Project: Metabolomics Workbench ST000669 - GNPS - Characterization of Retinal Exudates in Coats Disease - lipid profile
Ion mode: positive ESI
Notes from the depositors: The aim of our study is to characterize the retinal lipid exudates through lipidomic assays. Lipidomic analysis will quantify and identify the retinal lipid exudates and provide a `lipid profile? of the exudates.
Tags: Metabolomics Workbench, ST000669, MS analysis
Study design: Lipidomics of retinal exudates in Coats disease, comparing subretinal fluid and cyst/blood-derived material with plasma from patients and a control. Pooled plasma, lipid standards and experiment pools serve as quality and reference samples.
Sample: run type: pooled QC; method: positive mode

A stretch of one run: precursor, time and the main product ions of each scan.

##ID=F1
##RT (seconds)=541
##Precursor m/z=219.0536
m/z  Relative %
54.9898  4.4
56.9657  3.2
98.9758  100.0
99.9748  2.5
158.9918  7.7
159.0015  8.5
159.0306  20.0
177.0426  7.8
200.9162  4.8

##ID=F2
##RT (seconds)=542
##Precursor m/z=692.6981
m/z  Relative %
59.0614  17.2
517.4550  14.8
577.5142  1.1
619.5324  1.2
657.6692  3.6
672.6232  9.8
692.7064  100.0

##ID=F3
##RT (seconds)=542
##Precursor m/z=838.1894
m/z  Relative %
221.0844  3.2
223.0819  3.5
281.0523  3.0
283.0397  5.1
283.0591  2.4
284.0472  7.2
285.0479  3.6
296.1053  2.4
355.0713  4.7
356.0648  4.7
357.0716  13.0
358.0590  9.7
359.0617  4.0
359.0806  3.0
360.0669  7.8
507.1200  2.4
509.0941  3.2
582.1174  3.4
654.5712  7.9
654.6129  72.8
655.5951  3.6
655.6218  3.5
778.6057  100.0
779.6075  12.4
821.2059  3.1

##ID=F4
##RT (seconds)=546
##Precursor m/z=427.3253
m/z  Relative %
118.9166  2.5
162.9467  10.7
180.9578  0.8
185.1117  0.8
185.1173  4.9
240.0338  0.9
264.2634  9.9
308.2097  2.0
323.0273  4.1
355.8713  1.1
382.1892  4.5
418.3271  24.4
427.3294  100.0

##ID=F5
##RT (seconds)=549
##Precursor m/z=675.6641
m/z  Relative %
360.3518  31.5
640.6265  100.0
658.6376  2.7

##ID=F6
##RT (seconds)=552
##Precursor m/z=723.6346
m/z  Relative %
59.0623  17.4
184.0726  1.9
339.2884  3.5
370.3389  2.7
607.3804  4.7
665.6362  8.5
688.6387  7.4
706.4861  20.7
723.6345  100.0

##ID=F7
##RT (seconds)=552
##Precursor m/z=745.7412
m/z  Relative %
88.1126  83.3
184.0712  2.6
745.7389  100.0

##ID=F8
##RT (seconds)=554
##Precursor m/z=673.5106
m/z  Relative %
358.3290  6.0
358.3459  9.3
369.3536  6.7
370.3546  8.3
371.3431  7.5
560.0547  3.1
638.6112  100.0

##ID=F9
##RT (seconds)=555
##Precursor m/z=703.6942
m/z  Relative %
59.0647  0.5
125.0078  0.6
184.0741  23.6
334.1941  1.3
640.6277  1.3
701.4653  4.2
703.6921  100.0

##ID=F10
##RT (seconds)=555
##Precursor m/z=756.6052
m/z  Relative %
184.0753  2.8
337.2416  15.9
355.2489  3.8
360.3401  0.9
397.2982  1.9
398.2888  0.9
427.8304  0.7
636.5280  1.2
696.5801  30.7
754.1825  0.8
756.6060  100.0

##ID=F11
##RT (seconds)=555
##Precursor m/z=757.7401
m/z  Relative %
100.1134  15.5
184.0703  6.3
337.2388  35.1
338.2424  27.3
355.2522  7.1
356.2544  7.0
397.2864  9.2
398.3000  3.1
696.5566  2.4
696.6026  4.1
697.5876  100.0
715.6058  7.4
727.0931  2.5
727.5847  3.7
748.6247  3.4
757.7366  62.5

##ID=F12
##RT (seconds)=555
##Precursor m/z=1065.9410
m/z  Relative %
149.0231  15.4
167.0332  3.4
261.1477  3.8
279.1597  8.8
360.3493  5.2
391.2831  100.0
408.3088  4.1
640.6237  68.9
658.6382  2.5
675.6595  26.2
1065.9414  21.9

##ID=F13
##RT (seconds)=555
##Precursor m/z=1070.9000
m/z  Relative %
413.2655  100.0
680.6202  94.4
1070.8873  87.0

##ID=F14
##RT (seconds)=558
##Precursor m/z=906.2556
m/z  Relative %
147.0652  1.3
207.0321  2.1
221.0841  8.1
266.9992  1.9
281.0511  9.3
295.1030  3.4
299.0618  1.1
341.0181  10.7
355.0697  27.9
359.0284  1.2
369.1215  1.4
400.9842  1.6
415.0363  3.0
429.0878  39.0
489.0548  1.5
503.1064  4.4
577.1248  1.6
651.1427  1.7
889.2278  3.3
903.3585  1.2
906.2514  100.0

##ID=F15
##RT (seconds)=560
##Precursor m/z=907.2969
m/z  Relative %
147.0657  4.6
207.0322  7.1
221.0848  27.1
222.0848  9.6
266.9989  6.0
281.0516  28.3
282.0521  13.3
295.1035  10.0
296.1041  5.1
299.0619  3.4
341.0187  31.6
342.0189  18.9
355.0708  80.4
356.0716  54.7
359.0293  3.5
369.1228  3.7
370.1244  2.8
400.9839  4.1
401.9853  3.1
415.0362  6.9
416.0379  5.7
429.0894  100.0
430.0904  91.6
489.0560  3.1
490.0562  3.7
503.1081  8.4
504.1079  11.2
578.1268  4.4
652.1455  5.2
890.2323  14.0
904.3518  5.3

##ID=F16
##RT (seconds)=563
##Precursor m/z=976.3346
m/z  Relative %
88.1131  29.2
680.6263  2.2
812.5665  1.9
856.5655  1.7
911.4617  0.9
916.6312  2.5
929.4974  1.0
976.3328  100.0

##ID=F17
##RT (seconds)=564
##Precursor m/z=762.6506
m/z  Relative %
184.0727  54.1
185.0771  2.7
463.3762  18.6
465.3940  26.1
467.4082  6.4
489.3922  22.6
491.4041  6.2
517.4309  3.6
519.4344  3.3
547.4688  6.1
549.4882  2.2
573.4847  7.4
575.5033  42.6
577.5169  3.9
601.5153  10.0
603.5316  20.8
680.6191  100.0
702.6018  7.0
745.6199  5.4

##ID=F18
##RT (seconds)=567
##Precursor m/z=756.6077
m/z  Relative %
88.1138  0.8
184.0730  5.1
337.2417  10.5
355.2399  1.4
355.2627  1.3
360.3484  0.8
365.1329  2.8
366.1409  0.8
397.2798  0.5
416.2914  1.4
427.3284  0.6
641.5754  0.7
696.5782  20.8
697.5692  0.9
756.6039  100.0

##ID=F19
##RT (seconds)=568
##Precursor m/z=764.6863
m/z  Relative %
88.1140  3.0
102.1282  100.0
125.0004  3.0
184.0728  37.1
185.0803  6.9
245.2294  5.8
343.2567  3.9
369.3674  6.8
371.3609  3.1
413.2513  10.4
465.3729  8.0
465.3960  15.8
467.4043  4.6
467.4257  7.6
489.3918  4.7
490.3805  3.5
491.4065  12.1
492.3985  3.5
493.4182  11.7
521.4232  3.6
547.4723  8.7
552.5223  3.7
575.5038  22.0
576.4855  18.2
577.4984  15.2
579.5375  51.8
603.5355  5.2
617.1988  7.4
681.6361  2.8
682.6314  15.2
702.5817  19.1
702.6139  13.1
704.6003  4.2
705.4621  11.2
705.4884  4.2
729.6346  4.3

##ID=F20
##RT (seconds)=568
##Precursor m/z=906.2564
m/z  Relative %
147.0651  0.6
207.0310  1.2
221.0837  4.4
266.9972  0.9
281.0503  5.2
295.1022  1.8
299.0623  0.6
341.0179  5.9
355.0691  15.7
359.0270  0.8
369.1206  0.8
400.9839  0.9
415.0354  1.6
429.0872  22.7
489.0529  0.7
503.1060  2.2
577.1247  0.7
651.1410  0.7
889.2247  1.6
903.3472  0.5
906.2530  100.0

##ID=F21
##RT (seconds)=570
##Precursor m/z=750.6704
m/z  Relative %
88.1127  20.3
451.4024  0.9
453.3875  2.5
463.3736  0.8
477.3915  1.1
505.4252  1.3
549.4750  2.3
563.5024  1.0
577.5241  1.3
591.5251  1.0
714.6724  0.7
715.6580  1.3
715.6859  0.5
733.5914  0.5
750.6709  100.0

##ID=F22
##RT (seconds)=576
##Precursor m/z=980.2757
m/z  Relative %
147.0652  1.2
207.0320  1.7
221.0841  6.9
225.0423  0.6
266.9991  1.0
281.0511  14.7
295.1032  3.1
299.0619  2.0
326.9664  0.7
341.0181  7.3
355.0699  16.4
359.0276  1.0
369.1216  2.1
400.9835  0.8
415.0352  4.4
429.0876  24.4
475.0023  0.5
489.0546  0.8
503.1062  20.9
577.1263  0.7
651.1416  0.6
725.1615  0.9
963.2448  4.2
963.7216  1.7
977.1362  1.2
980.2693  100.0

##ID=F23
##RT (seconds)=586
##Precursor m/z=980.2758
m/z  Relative %
147.0649  0.7
207.0315  0.8
221.0832  3.8
266.9975  0.5
281.0504  8.3
295.1025  1.9
299.0605  1.3
341.0175  3.9
355.0692  9.3
369.1200  1.0
415.0365  2.5
429.0873  13.7
503.1057  12.0
963.2491  2.3
963.7179  1.5
980.2729  100.0

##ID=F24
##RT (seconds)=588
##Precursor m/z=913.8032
m/z  Relative %
88.1127  4.3
600.4922  4.1
601.5195  42.9
602.5188  100.0
603.5336  6.0
604.5408  13.1
613.4816  2.0
614.4870  3.7
615.4958  2.2
616.4943  4.6
878.7246  3.4
896.7382  30.2

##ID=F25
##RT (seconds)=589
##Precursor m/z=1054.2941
m/z  Relative %
147.0653  1.0
207.0311  1.6
221.0834  7.1
266.9980  1.2
281.0503  11.6
295.1022  3.5
299.0618  1.8
326.9651  0.5
341.0168  4.6
355.0686  25.9
359.0269  0.6
369.1213  2.4
400.9839  0.7
415.0353  3.6
429.0872  15.9
489.0525  0.9
503.1052  14.3
577.1240  4.4
799.1804  0.6
1021.2274  0.9
1037.2654  5.5
1050.9176  1.1
1054.2859  100.0

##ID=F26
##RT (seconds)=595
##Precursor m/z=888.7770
m/z  Relative %
88.1134  7.6
575.5027  10.0
577.5178  55.7
601.5156  5.2
603.5331  1.6
615.4949  2.3
787.6083  1.5
871.7371  13.1
888.7691  100.0

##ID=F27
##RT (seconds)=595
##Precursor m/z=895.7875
m/z  Relative %
243.2106  2.5
261.2224  5.5
262.2255  2.2
263.2374  3.3
287.2368  2.9
311.2587  2.2
337.2756  6.4
338.2774  3.9
339.2906  2.6
548.4750  2.7
572.4776  2.3
573.4878  20.7
574.4912  37.3
575.5042  4.1
576.5059  7.1
595.4734  8.7
596.4739  18.6
597.4879  51.7
598.4917  100.0
599.5042  42.3
600.5068  83.8
601.5171  7.3
602.5211  16.5
622.4885  3.1
623.5026  5.1
624.5044  12.8
650.5208  3.0
860.7256  9.7
878.7302  94.5
892.8940  4.6

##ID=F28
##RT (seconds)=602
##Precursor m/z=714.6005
m/z  Relative %
135.1168  2.2
147.1158  3.7
161.1332  3.6
175.1472  3.8
243.2124  3.8
259.2410  3.0
287.2762  2.6
367.3352  11.4
369.3515  100.0
385.3517  6.5
580.5027  2.1
714.6002  47.4

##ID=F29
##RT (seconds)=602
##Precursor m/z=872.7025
m/z  Relative %
243.2111  3.7
261.2218  6.7
262.2241  5.3
263.2344  4.4
313.2747  3.5
314.2776  2.8
337.2736  3.6
338.2771  3.5
572.4733  11.4
573.4846  32.9
574.4898  78.7
575.4949  100.0
576.5050  73.3
577.5092  85.5
578.5187  3.8
579.5291  3.0
597.4865  12.7
598.4900  55.9
599.4951  72.2
600.5046  28.1
601.5069  35.4
602.5146  3.8
603.5228  6.9
837.7194  12.8
854.7299  2.8
855.7315  92.4
869.9643  4.8

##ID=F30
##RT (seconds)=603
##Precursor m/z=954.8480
m/z  Relative %
88.1140  0.8
102.1285  30.9
575.5026  0.6
847.5400  0.7
937.7301  3.4
937.7701  0.9
954.8381  100.0

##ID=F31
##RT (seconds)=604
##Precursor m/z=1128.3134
m/z  Relative %
147.0654  0.6
207.0326  1.2
221.0845  5.5
267.0001  0.8
281.0518  7.1
295.1034  3.2
299.0622  1.0
341.0186  3.7
355.0704  18.3
369.1227  2.2
400.9850  0.5
415.0369  2.2
429.0890  20.2
489.0566  0.7
503.1082  8.0
577.1257  2.6
651.1425  1.4
1095.2556  0.8
1111.2858  5.4
1124.6914  1.1
1128.3077  100.0

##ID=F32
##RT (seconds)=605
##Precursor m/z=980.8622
m/z  Relative %
102.1281  26.3
281.0449  0.7
291.2317  1.8
597.4921  0.7
601.5145  0.6
655.4855  1.2
655.5045  1.7
879.7221  1.4
945.8063  0.7
963.7040  8.3
963.7397  9.5
963.7846  1.5
980.8592  100.0

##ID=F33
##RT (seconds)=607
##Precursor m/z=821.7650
m/z  Relative %
263.2372  2.8
521.4545  22.1
522.4579  40.0
523.4709  54.4
524.4744  94.0
547.4703  50.0
548.4741  100.0
549.4842  12.3
550.4896  26.4
575.5020  43.5
576.5051  97.0
577.5144  4.2
578.5204  9.4
603.5337  3.5
604.5375  11.0
786.7010  2.3
804.7137  6.1
819.1122  2.2

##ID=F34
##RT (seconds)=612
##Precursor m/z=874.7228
m/z  Relative %
263.2356  5.1
264.2408  3.4
573.4863  7.2
574.4902  19.9
575.4981  55.3
576.5045  96.1
577.5075  100.0
578.5197  11.7
579.5258  11.6
599.5018  20.2
600.5057  66.4
601.5087  80.9
602.5216  14.2
603.5232  16.1
839.7363  7.5
857.7476  66.6
871.9765  2.6

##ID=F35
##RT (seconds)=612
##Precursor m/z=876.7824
m/z  Relative %
184.0732  0.7
264.2401  0.5
574.4939  1.4
575.4948  4.4
576.5031  10.1
577.5074  16.6
578.5117  17.2
579.5164  11.4
580.5252  1.6
599.4969  1.0
600.5042  2.9
601.5114  9.5
602.5115  10.4
603.5138  10.0
604.5392  1.6
605.5286  0.6
789.6129  0.8
841.7307  1.7
859.7524  10.7
873.9941  1.2
876.7773  100.0

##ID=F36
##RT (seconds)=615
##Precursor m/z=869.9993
m/z  Relative %
184.0734  19.0
250.2555  3.8
339.2853  2.2
565.8055  14.1
570.4698  4.2
570.5861  5.7
572.5600  5.7
573.4672  4.7
573.4958  16.1
575.4883  17.1
575.5181  10.0
576.4791  4.3
577.4978  2.8
597.4777  2.9
597.5024  6.3
598.5863  5.8
602.5386  2.4
782.5140  3.3
782.5601  100.0
811.5985  5.6
853.7508  13.9

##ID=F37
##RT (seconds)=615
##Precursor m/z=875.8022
m/z  Relative %
263.2350  3.4
264.2390  2.8
573.4874  3.2
574.4882  13.1
575.4945  37.0
576.5024  72.8
577.5071  100.0
578.5128  83.1
579.5230  19.5
580.5264  13.3
599.5004  7.6
600.5023  36.5
601.5073  70.3
602.5110  65.9
603.5235  12.4
604.5269  10.4
788.6100  3.1
840.7455  7.0
858.7500  64.4

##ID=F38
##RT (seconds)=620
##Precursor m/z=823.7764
m/z  Relative %
522.4524  2.6
523.4702  42.5
524.4734  70.2
549.4849  50.4
550.4901  100.0
551.5009  9.2
552.5053  21.2
577.5184  28.3
578.5198  66.6
806.7316  3.2

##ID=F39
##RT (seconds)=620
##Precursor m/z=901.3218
m/z  Relative %
265.2523  2.6
288.2397  2.6
313.2748  2.4
314.2756  2.8
339.2886  4.5
340.2894  2.8
575.4974  4.6
576.5007  5.3
577.5151  14.1
578.5197  30.7
579.5237  32.5
580.5264  5.7
589.5189  2.2
596.8562  23.0
597.8596  12.7
599.4987  11.0
600.5040  28.6
601.5119  100.0
602.5182  69.6
603.5251  70.3
604.5334  24.8
605.5426  6.6
612.8804  13.0
613.8875  5.0
625.5086  2.2
626.5208  7.2
627.5236  13.3
628.5325  3.5
629.5391  2.2
865.7603  2.4
883.7634  32.9
884.7715  11.7
901.3165  58.3

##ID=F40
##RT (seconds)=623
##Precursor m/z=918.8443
m/z  Relative %
88.1127  3.2
612.8835  8.4
613.8889  100.0
614.8946  21.1
918.8403  13.3
